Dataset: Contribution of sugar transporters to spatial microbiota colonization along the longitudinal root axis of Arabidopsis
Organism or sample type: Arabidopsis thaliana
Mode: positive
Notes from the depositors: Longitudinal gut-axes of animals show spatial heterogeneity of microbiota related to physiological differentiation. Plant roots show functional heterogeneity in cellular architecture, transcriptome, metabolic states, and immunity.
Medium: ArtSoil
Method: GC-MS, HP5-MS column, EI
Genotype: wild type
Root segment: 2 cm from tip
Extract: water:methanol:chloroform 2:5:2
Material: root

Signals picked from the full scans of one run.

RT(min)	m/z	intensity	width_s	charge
7.55	162.085	1.7e4	1	1
7.55	171.086	1.5e4	1	-
7.57	211.011	1.5e4	1	1
7.80	228.079	1.2e6	1	1
7.80	73.051	1.1e6	1	1
7.80	110.027	4.9e5	1	1
7.80	184.050	4.8e5	1	1
7.80	134.050	4.5e5	1	1
7.80	77.026	4.3e5	1	1
7.80	75.031	1.8e5	2	-
7.80	68.998	1.7e5	2	-
7.80	136.030	8.9e4	1	1
7.80	285.102	7.3e4	1	1
7.80	118.054	3.8e4	1	-
7.80	130.075	3.7e4	2	-
7.80	63.010	2.8e4	1	-
7.80	72.042	2.5e4	2	-
7.80	60.028	2.2e4	1	-
7.80	116.058	2.1e4	1	-
7.80	76.028	1.9e4	2	-
7.80	91.040	1.8e4	1	1
7.80	195.047	1.5e4	1	1
7.84	281.066	8.0e4	1	-
7.84	369.140	2.5e4	1	1
7.84	282.066	2.3e4	1	-
7.87	144.127	2.3e4	1	-
8.04	189.096	7.4e4	1	1
8.04	131.042	2.0e4	8	-
8.04	74.050	1.9e4	2	-
8.04	147.073	4.1e5	2	1
8.04	281.065	2.8e5	1	1
8.04	73.050	1.5e5	2	-
8.04	369.140	8.7e4	1	1
8.04	149.063	4.9e4	2	-
8.04	265.032	3.1e4	1	1
8.04	207.042	2.1e4	1	1
8.04	249.000	2.1e4	1	1
8.04	171.085	1.9e4	2	1
8.07	174.121	2.4e4	1	1
8.15	117.078	1.8e4	1	-
